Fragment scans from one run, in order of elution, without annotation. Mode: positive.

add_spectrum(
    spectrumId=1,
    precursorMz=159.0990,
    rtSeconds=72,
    peakList=[(97.064, 34), (98.975, 6), (99.079, 5), (100.084, 6), (106.991, 10), (113.096, 7), (114.974, 7), (123.080, 5), (125.003, 24), (128.948, 5), (131.974, 10), (134.961, 4), (137.030, 11), (141.090, 100), (142.096, 7), (143.005, 8), (143.122, 4), (147.013, 7)]
)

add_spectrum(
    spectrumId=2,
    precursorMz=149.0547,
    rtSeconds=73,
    peakList=[(84.952, 15), (101.856, 15), (102.032, 13), (105.035, 100), (110.907, 11), (115.051, 9), (126.035, 13), (131.975, 10), (133.992, 18), (135.032, 11), (137.053, 17), (139.058, 14)]
)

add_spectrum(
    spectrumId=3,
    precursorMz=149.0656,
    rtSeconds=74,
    peakList=[(89.035, 10), (101.131, 6), (104.010, 6), (105.033, 100), (119.053, 11), (122.025, 11), (132.005, 9), (134.054, 12), (135.105, 19), (145.013, 6)]
)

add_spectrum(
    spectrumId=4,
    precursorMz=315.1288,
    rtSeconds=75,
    peakList=[(105.032, 13), (149.059, 100), (150.062, 12)]
)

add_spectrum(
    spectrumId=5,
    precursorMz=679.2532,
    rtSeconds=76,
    peakList=[(244.097, 4), (292.272, 5), (337.066, 6), (337.102, 65), (338.105, 14), (365.014, 5), (365.136, 100), (366.138, 36), (367.140, 7), (410.014, 5), (423.105, 4), (436.976, 4), (450.789, 5), (473.992, 4), (600.984, 4)]
)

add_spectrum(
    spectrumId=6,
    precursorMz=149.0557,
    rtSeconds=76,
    peakList=[(99.005, 3), (105.033, 28), (106.031, 3), (118.994, 3), (121.024, 2), (126.018, 5), (130.006, 3), (132.003, 3), (134.040, 4), (149.059, 100)]
)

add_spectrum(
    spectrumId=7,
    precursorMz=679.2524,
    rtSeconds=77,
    peakList=[(213.028, 7), (266.008, 5), (337.105, 87), (338.107, 15), (365.134, 100), (366.088, 4), (366.134, 31), (374.930, 5), (376.265, 5), (383.438, 5), (383.932, 5), (391.036, 4), (399.811, 5), (407.098, 5), (415.365, 6), (435.452, 6), (440.821, 4), (441.101, 5), (503.379, 7), (527.378, 5), (591.165, 5), (592.614, 6), (662.889, 4)]
)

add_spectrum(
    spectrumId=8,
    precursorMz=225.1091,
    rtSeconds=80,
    peakList=[(105.070, 11), (123.078, 7), (125.099, 12), (126.053, 8), (131.947, 8), (137.055, 7), (139.042, 8), (141.061, 13), (146.021, 7), (178.995, 7), (179.107, 5), (179.982, 6), (187.004, 6), (190.041, 6), (192.999, 8), (197.059, 8), (207.037, 7), (207.100, 7), (213.974, 7), (214.034, 6), (225.109, 100)]
)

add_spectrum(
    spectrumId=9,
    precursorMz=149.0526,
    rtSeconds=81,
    peakList=[(97.966, 7), (105.033, 100), (107.084, 13), (117.011, 10), (122.018, 7), (126.049, 10), (135.103, 17)]
)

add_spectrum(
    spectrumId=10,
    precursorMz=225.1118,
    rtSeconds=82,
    peakList=[(95.047, 5), (111.082, 6), (118.919, 4), (119.974, 4), (126.053, 7), (140.995, 7), (141.934, 4), (143.951, 7), (179.981, 9), (181.050, 4), (184.982, 4), (190.961, 5), (202.992, 4), (217.090, 13), (225.109, 100)]
)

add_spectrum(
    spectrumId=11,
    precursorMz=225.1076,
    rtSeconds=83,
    peakList=[(95.086, 4), (105.036, 6), (135.049, 4), (141.957, 3), (143.938, 4), (171.106, 3), (174.022, 4), (179.006, 4), (179.083, 5), (179.979, 8), (181.039, 4), (183.020, 4), (183.977, 6), (186.979, 4), (190.962, 3), (192.020, 7), (195.010, 9), (207.097, 7), (207.140, 7), (209.145, 5), (215.012, 3), (216.072, 8), (221.010, 3), (225.109, 100)]
)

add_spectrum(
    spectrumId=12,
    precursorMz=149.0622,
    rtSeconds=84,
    peakList=[(77.042, 2), (78.994, 2), (84.960, 2), (91.047, 2), (95.048, 1), (103.052, 1), (105.032, 18), (107.038, 1), (122.019, 2), (130.009, 1), (130.084, 1), (131.999, 1), (137.019, 1), (139.055, 2), (140.949, 1), (149.059, 100)]
)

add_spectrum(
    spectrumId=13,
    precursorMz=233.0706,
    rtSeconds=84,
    peakList=[(105.030, 100), (106.037, 78), (137.020, 59), (163.077, 39), (179.006, 46), (215.011, 48), (216.067, 56), (218.069, 63)]
)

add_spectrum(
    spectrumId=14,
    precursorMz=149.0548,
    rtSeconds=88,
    peakList=[(95.050, 10), (98.976, 7), (105.033, 100), (115.999, 8), (124.962, 8), (130.004, 11), (135.101, 24), (140.028, 8)]
)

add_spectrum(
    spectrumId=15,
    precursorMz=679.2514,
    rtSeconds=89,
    peakList=[(337.106, 50), (338.103, 9), (339.104, 4), (341.187, 4), (365.136, 100), (366.136, 23)]
)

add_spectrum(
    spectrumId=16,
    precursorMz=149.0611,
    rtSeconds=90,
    peakList=[(105.034, 13), (106.036, 3), (107.078, 3), (117.046, 5), (122.017, 3), (126.996, 2), (128.019, 3), (134.100, 2), (135.103, 3), (141.998, 3), (149.060, 100)]
)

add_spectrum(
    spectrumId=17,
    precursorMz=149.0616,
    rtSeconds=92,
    peakList=[(91.052, 2), (104.005, 3), (105.035, 25), (117.014, 3), (118.857, 3), (126.043, 2), (131.980, 2), (132.003, 5), (132.047, 4), (135.044, 3), (135.072, 2), (135.103, 2), (149.060, 100)]
)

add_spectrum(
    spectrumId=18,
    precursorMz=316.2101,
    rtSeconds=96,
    peakList=[(105.033, 7), (149.059, 100), (150.062, 9), (216.122, 14), (316.211, 24)]
)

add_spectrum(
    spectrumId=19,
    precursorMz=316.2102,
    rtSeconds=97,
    peakList=[(105.034, 8), (149.059, 100), (150.062, 12), (216.122, 7), (316.211, 19)]
)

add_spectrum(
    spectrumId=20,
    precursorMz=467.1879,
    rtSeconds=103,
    peakList=[(97.027, 8), (139.037, 22), (160.986, 7), (163.010, 11), (179.001, 6), (193.205, 10), (196.051, 6), (197.013, 11), (207.061, 9), (230.052, 7), (231.100, 6), (235.092, 10), (255.041, 7), (255.065, 9), (255.123, 7), (267.123, 8), (285.069, 7), (303.118, 6), (317.106, 6), (322.079, 17), (332.762, 5), (347.050, 5), (375.195, 5), (389.150, 8), (392.023, 5), (393.094, 6), (465.158, 7), (467.188, 100)]
)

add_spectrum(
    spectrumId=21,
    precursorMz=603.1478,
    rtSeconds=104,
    peakList=[(123.045, 17), (139.038, 46), (140.039, 9), (147.047, 9), (165.057, 18), (196.986, 11), (237.013, 13), (257.032, 8), (275.038, 12), (284.125, 10), (291.085, 66), (292.085, 29), (292.121, 10), (306.078, 10), (310.099, 10), (313.066, 100), (314.053, 15), (317.181, 11), (331.078, 22), (337.084, 14), (347.046, 14), (365.052, 19), (365.144, 13), (386.134, 9), (455.102, 14), (467.075, 10), (485.092, 10), (545.431, 10)]
)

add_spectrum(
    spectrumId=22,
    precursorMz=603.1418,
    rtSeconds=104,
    peakList=[(123.042, 25), (139.040, 83), (140.036, 10), (177.054, 9), (183.003, 10), (183.054, 12), (189.050, 7), (225.009, 8), (245.282, 11), (259.044, 9), (261.104, 8), (274.073, 9), (285.106, 10), (291.088, 100), (292.094, 19), (310.065, 8), (313.065, 35), (314.079, 13), (334.092, 13), (361.077, 8), (365.210, 7), (367.048, 8), (379.070, 10), (380.082, 9), (401.079, 10), (421.000, 9), (455.096, 13), (488.111, 8)]
)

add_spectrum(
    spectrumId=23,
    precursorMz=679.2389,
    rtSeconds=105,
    peakList=[(337.103, 58), (338.104, 7), (345.001, 6), (365.097, 8), (365.136, 100), (366.139, 18)]
)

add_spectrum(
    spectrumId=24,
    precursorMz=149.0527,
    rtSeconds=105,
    peakList=[(105.035, 100), (116.028, 7), (122.020, 16), (124.026, 12), (132.006, 14), (136.997, 10), (139.054, 10), (139.981, 6), (143.967, 7), (147.074, 7)]
)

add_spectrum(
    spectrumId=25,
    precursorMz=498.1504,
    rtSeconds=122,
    peakList=[(87.045, 6), (97.027, 6), (125.057, 6), (133.048, 8), (153.055, 8), (154.063, 10), (167.071, 6), (170.060, 10), (185.080, 100), (186.086, 23), (194.056, 4), (209.080, 16), (227.092, 18), (251.095, 4), (268.068, 4), (275.083, 4), (281.104, 12), (307.110, 6), (317.123, 17), (331.086, 4), (348.148, 4), (398.072, 6), (453.127, 5), (498.149, 36)]
)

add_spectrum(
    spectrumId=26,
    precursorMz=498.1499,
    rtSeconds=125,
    peakList=[(97.028, 9), (133.048, 8), (153.055, 15), (161.062, 5), (178.062, 6), (185.081, 100), (186.085, 15), (194.058, 5), (197.087, 5), (209.082, 11), (211.095, 4), (227.090, 13), (251.124, 7), (281.105, 5), (317.092, 5), (317.122, 15), (318.132, 5), (337.115, 8), (340.098, 5), (347.134, 6), (403.090, 4), (406.120, 5), (498.152, 46)]
)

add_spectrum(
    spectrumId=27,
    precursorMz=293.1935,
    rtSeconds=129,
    peakList=[(81.067, 5), (96.088, 4), (97.063, 5), (101.023, 5), (102.093, 36), (105.034, 5), (109.066, 4), (120.076, 5), (123.120, 23), (131.045, 5), (145.050, 8), (158.990, 6), (166.029, 5), (170.124, 7), (180.036, 8), (184.035, 5), (193.139, 56), (193.171, 5), (202.106, 25), (208.134, 4), (235.983, 4), (236.103, 5), (242.970, 6), (247.047, 4), (273.078, 7), (274.084, 8), (291.087, 4), (293.190, 100)]
)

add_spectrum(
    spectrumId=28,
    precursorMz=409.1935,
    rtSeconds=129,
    peakList=[(123.045, 10), (145.019, 8), (145.052, 7), (169.081, 5), (192.065, 7), (200.079, 6), (222.056, 7), (224.107, 6), (227.095, 8), (235.020, 6), (243.122, 6), (249.109, 8), (250.023, 8), (252.135, 7), (253.108, 6), (267.162, 7), (272.958, 6), (273.116, 6), (278.156, 8), (293.181, 7), (299.078, 5), (365.128, 6), (369.072, 7), (370.221, 7), (373.039, 6), (373.127, 6), (391.193, 16), (409.197, 100)]
)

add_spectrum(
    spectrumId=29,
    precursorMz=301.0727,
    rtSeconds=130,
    peakList=[(97.024, 8), (122.020, 10), (123.121, 14), (147.073, 12), (149.118, 8), (159.077, 8), (161.008, 8), (163.074, 8), (167.070, 7), (182.053, 11), (183.037, 7), (183.101, 7), (193.078, 7), (193.111, 8), (200.145, 8), (202.103, 7), (205.115, 8), (215.078, 8), (231.034, 13), (259.062, 10), (265.089, 10), (266.172, 8), (277.080, 8), (279.060, 9), (282.069, 9), (282.164, 7), (299.175, 7), (301.073, 100)]
)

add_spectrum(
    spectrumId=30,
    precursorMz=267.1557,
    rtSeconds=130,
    peakList=[(81.067, 6), (90.045, 6), (106.076, 6), (111.076, 7), (145.101, 6), (150.067, 6), (151.989, 10), (165.010, 6), (172.952, 7), (176.033, 7), (180.028, 5), (181.089, 5), (187.078, 6), (217.079, 7), (220.105, 6), (223.179, 8), (232.036, 5), (234.067, 8), (237.036, 5), (242.121, 5), (250.124, 7), (261.059, 5), (267.152, 100)]
)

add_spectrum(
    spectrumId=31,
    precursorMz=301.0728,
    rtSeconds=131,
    peakList=[(77.037, 5), (86.095, 7), (93.069, 6), (123.061, 8), (123.082, 7), (165.104, 7), (174.987, 6), (188.090, 6), (200.136, 7), (211.007, 7), (216.129, 8), (222.068, 5), (224.165, 6), (225.069, 5), (229.042, 6), (233.079, 5), (236.970, 5), (245.109, 15), (245.147, 8), (245.177, 6), (249.111, 6), (266.006, 5), (274.091, 6), (279.075, 6), (280.057, 6), (282.201, 8), (299.079, 6), (301.070, 100)]
)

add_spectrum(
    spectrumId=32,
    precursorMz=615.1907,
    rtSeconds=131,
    peakList=[(301.074, 14), (337.104, 100), (338.111, 29)]
)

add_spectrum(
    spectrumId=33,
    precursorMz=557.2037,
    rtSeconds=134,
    peakList=[(279.120, 100), (280.125, 14), (281.132, 18), (282.142, 6), (283.110, 6), (283.148, 6), (301.072, 41), (302.083, 5)]
)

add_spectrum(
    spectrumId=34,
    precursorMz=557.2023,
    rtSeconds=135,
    peakList=[(205.090, 5), (241.134, 7), (277.103, 5), (279.119, 100), (280.123, 11), (280.170, 5), (281.134, 18), (283.154, 12), (299.161, 4), (300.966, 4), (301.069, 40), (302.058, 5), (337.116, 7), (397.441, 4)]
)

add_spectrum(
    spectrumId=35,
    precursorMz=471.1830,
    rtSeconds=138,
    peakList=[(155.071, 3), (181.083, 2), (185.037, 2), (189.054, 3), (201.034, 3), (203.011, 2), (226.083, 3), (234.086, 21), (238.112, 2), (239.208, 3), (244.088, 4), (259.077, 6), (261.074, 4), (273.043, 3), (283.148, 3), (313.074, 3), (348.055, 3), (348.081, 2), (366.167, 2), (367.773, 4), (371.073, 2), (415.684, 3), (417.123, 2), (440.070, 3), (441.170, 3), (450.225, 3), (469.208, 3), (471.184, 100)]
)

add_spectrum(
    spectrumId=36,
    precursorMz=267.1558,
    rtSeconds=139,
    peakList=[(99.042, 1), (129.073, 2), (150.144, 2), (157.066, 3), (158.072, 2), (159.112, 1), (161.095, 4), (169.096, 2), (170.071, 2), (173.093, 2), (179.994, 2), (183.100, 1), (185.064, 2), (186.121, 1), (187.078, 2), (191.062, 2), (204.045, 2), (205.143, 2), (215.028, 1), (231.101, 2), (235.028, 2), (243.027, 2), (243.062, 2), (249.054, 2), (249.110, 20), (250.112, 7), (255.077, 2), (267.155, 100)]
)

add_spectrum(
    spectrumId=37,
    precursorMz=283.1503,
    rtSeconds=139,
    peakList=[(99.043, 2), (125.095, 2), (131.091, 2), (134.130, 2), (135.075, 2), (137.096, 2), (138.016, 1), (145.046, 3), (153.066, 2), (162.047, 2), (164.056, 2), (165.045, 1), (167.074, 5), (183.119, 1), (202.068, 2), (205.048, 2), (224.128, 2), (232.068, 2), (239.126, 2), (243.153, 4), (263.083, 2), (265.144, 4), (266.135, 2), (268.077, 2), (269.067, 2), (279.079, 2), (281.135, 12), (283.150, 100)]
)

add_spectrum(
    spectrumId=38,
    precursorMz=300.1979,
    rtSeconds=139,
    peakList=[(81.068, 17), (84.084, 6), (85.064, 7), (95.059, 6), (102.089, 8), (113.098, 6), (123.110, 12), (139.079, 6), (143.095, 15), (153.060, 7), (155.086, 6), (159.065, 21), (176.043, 6), (186.986, 11), (193.063, 8), (193.139, 45), (195.105, 6), (202.108, 39), (216.123, 27), (227.137, 6), (244.081, 8), (250.155, 36), (255.103, 7), (266.018, 6), (273.165, 6), (279.083, 7), (288.090, 6), (300.198, 100)]
)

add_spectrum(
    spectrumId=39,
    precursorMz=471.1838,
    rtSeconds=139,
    peakList=[(129.070, 10), (130.059, 8), (138.068, 12), (149.059, 7), (151.034, 7), (179.005, 7), (181.048, 11), (183.062, 19), (184.067, 11), (201.056, 9), (205.095, 8), (219.021, 14), (234.086, 9), (235.110, 8), (243.070, 9), (307.144, 7), (317.119, 7), (319.112, 10), (335.019, 8), (340.081, 9), (351.131, 9), (363.095, 9), (385.036, 12), (391.036, 10), (420.985, 9), (427.098, 7), (469.109, 9), (471.189, 100)]
)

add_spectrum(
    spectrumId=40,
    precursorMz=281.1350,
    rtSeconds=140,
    peakList=[(79.051, 2), (112.051, 2), (123.041, 3), (149.051, 5), (151.038, 2), (156.011, 3), (157.014, 3), (163.057, 2), (165.168, 2), (174.103, 3), (187.056, 2), (203.063, 2), (204.061, 2), (205.003, 2), (207.110, 3), (213.060, 3), (216.081, 2), (229.283, 3), (239.048, 2), (249.052, 3), (251.121, 5), (258.996, 2), (263.122, 2), (265.142, 7), (270.062, 2), (279.094, 4), (279.120, 6), (281.137, 100)]
)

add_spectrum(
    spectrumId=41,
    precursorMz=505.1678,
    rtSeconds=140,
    peakList=[(127.040, 10), (131.048, 9), (174.050, 9), (175.082, 11), (199.091, 9), (219.010, 8), (219.126, 9), (281.134, 17), (297.084, 8), (299.082, 7), (325.110, 7), (329.104, 8), (332.099, 8), (355.088, 12), (364.998, 8), (367.142, 8), (371.139, 8), (373.132, 12), (376.113, 9), (389.139, 11), (395.092, 9), (395.950, 9), (406.916, 8), (418.155, 12), (429.155, 7), (434.037, 8), (503.267, 10), (505.164, 100)]
)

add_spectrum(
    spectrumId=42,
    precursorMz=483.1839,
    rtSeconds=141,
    peakList=[(127.041, 8), (163.062, 10), (167.067, 7), (171.139, 9), (178.996, 10), (184.006, 8), (233.074, 9), (237.103, 6), (239.225, 11), (242.030, 7), (267.089, 10), (281.133, 10), (283.088, 13), (303.019, 8), (333.138, 11), (334.130, 6), (337.067, 7), (338.109, 10), (346.101, 7), (351.140, 8), (387.658, 9), (401.079, 7), (412.244, 8), (423.111, 11), (424.184, 7), (433.068, 7), (475.209, 8), (483.184, 100)]
)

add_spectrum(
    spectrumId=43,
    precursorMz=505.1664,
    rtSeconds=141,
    peakList=[(87.044, 6), (99.043, 7), (133.063, 5), (144.928, 6), (152.985, 6), (153.089, 5), (210.127, 5), (214.059, 5), (214.157, 6), (233.066, 6), (244.141, 6), (245.028, 5), (251.131, 7), (255.981, 5), (265.132, 7), (275.086, 6), (313.095, 9), (318.065, 7), (345.132, 5), (353.048, 5), (359.153, 5), (384.150, 6), (395.011, 6), (403.044, 6), (427.135, 8), (462.023, 7), (503.153, 6), (505.166, 100)]
)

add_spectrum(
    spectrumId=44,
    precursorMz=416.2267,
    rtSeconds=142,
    peakList=[(84.082, 5), (123.113, 12), (124.118, 4), (134.067, 3), (145.049, 10), (150.060, 3), (159.061, 3), (162.082, 5), (176.089, 3), (184.071, 3), (202.105, 25), (203.108, 6), (210.086, 5), (216.123, 39), (217.129, 8), (234.152, 3), (242.133, 5), (263.048, 5), (267.079, 3), (271.093, 3), (273.099, 4), (281.111, 3), (286.172, 3), (311.041, 4), (327.072, 3), (331.138, 3), (381.094, 4), (416.230, 100)]
)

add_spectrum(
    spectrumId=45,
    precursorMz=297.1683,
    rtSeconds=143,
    peakList=[(84.047, 63), (99.041, 59), (101.074, 52), (115.037, 74), (123.036, 87), (123.117, 54), (124.056, 63), (125.095, 54), (125.986, 63), (135.042, 98), (149.128, 91), (155.110, 67), (159.000, 65), (159.103, 74), (176.149, 63), (179.006, 57), (179.071, 57), (185.035, 57), (191.106, 100), (193.119, 52), (199.136, 61), (221.195, 57), (236.882, 74), (250.939, 57), (251.048, 54), (253.064, 54), (289.076, 67), (295.137, 59)]
)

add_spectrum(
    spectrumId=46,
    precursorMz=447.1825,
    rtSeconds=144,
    peakList=[(102.090, 18), (116.986, 8), (129.103, 7), (135.083, 6), (139.034, 7), (189.052, 7), (197.019, 10), (221.075, 6), (221.146, 6), (223.134, 12), (224.119, 8), (231.092, 11), (233.151, 6), (259.034, 6), (267.122, 6), (285.129, 16), (291.132, 9), (305.091, 8), (311.129, 8), (326.946, 8), (336.155, 7), (339.008, 10), (407.071, 9), (409.655, 10), (429.055, 7), (429.164, 8), (445.198, 7), (447.184, 100)]
)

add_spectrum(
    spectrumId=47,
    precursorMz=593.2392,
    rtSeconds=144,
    peakList=[(235.069, 6), (245.074, 6), (245.104, 7), (251.105, 7), (251.133, 5), (279.119, 6), (281.103, 9), (281.135, 17), (283.154, 32), (284.151, 6), (285.132, 5), (287.982, 6), (319.160, 5), (326.992, 6), (337.103, 41), (338.115, 5), (349.103, 8), (357.162, 6), (365.144, 11), (366.151, 5), (376.027, 7), (435.141, 5), (447.193, 6), (448.158, 7), (495.076, 8), (555.192, 8), (591.241, 5), (593.239, 100)]
)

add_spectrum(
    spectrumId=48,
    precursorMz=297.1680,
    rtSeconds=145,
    peakList=[(81.068, 4), (85.027, 6), (120.086, 3), (123.054, 6), (138.061, 4), (142.090, 4), (149.061, 4), (154.050, 4), (157.104, 5), (173.092, 5), (177.014, 5), (184.168, 4), (202.109, 12), (215.022, 6), (219.104, 4), (221.152, 4), (228.091, 4), (235.174, 4), (239.092, 4), (249.030, 4), (261.097, 4), (277.089, 4), (279.166, 6), (280.094, 5), (281.086, 4), (295.112, 4), (295.142, 6), (297.170, 100)]
)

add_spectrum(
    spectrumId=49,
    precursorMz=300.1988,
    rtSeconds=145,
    peakList=[(81.070, 11), (102.090, 24), (115.034, 8), (123.118, 18), (128.109, 6), (145.048, 13), (159.065, 5), (168.141, 5), (176.100, 6), (185.096, 5), (193.138, 100), (194.146, 6), (202.107, 21), (202.170, 4), (203.075, 5), (206.141, 7), (216.122, 25), (263.086, 4), (279.080, 5), (300.198, 87)]
)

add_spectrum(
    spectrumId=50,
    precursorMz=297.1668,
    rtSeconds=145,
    peakList=[(91.054, 8), (97.030, 9), (115.040, 6), (119.052, 12), (121.064, 7), (122.108, 6), (123.116, 14), (145.104, 6), (151.114, 6), (193.138, 12), (197.030, 6), (197.129, 7), (203.117, 6), (207.104, 7), (216.124, 9), (218.021, 8), (225.075, 7), (236.834, 9), (241.059, 9), (249.164, 7), (258.136, 8), (272.074, 6), (279.155, 7), (279.201, 6), (281.133, 8), (284.075, 12), (285.064, 6), (297.167, 100)]
)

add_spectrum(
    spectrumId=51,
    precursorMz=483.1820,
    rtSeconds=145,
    peakList=[(115.038, 9), (125.099, 7), (137.061, 15), (141.054, 8), (161.060, 13), (177.151, 9), (189.148, 7), (210.066, 9), (225.114, 8), (253.141, 7), (263.028, 8), (267.158, 9), (268.156, 10), (273.135, 9), (313.057, 9), (313.997, 8), (315.118, 24), (321.096, 7), (322.136, 7), (322.989, 7), (334.108, 7), (352.201, 7), (382.398, 9), (456.142, 7), (477.667, 10), (480.174, 12), (481.208, 9), (483.181, 100)]
)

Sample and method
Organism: Homo sapiens
Mass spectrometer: maXis
Preparation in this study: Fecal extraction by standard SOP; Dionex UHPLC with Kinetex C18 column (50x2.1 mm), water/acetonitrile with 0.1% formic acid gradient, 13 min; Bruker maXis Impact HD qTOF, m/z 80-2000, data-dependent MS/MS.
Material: feces
Project: Danone fermentation study
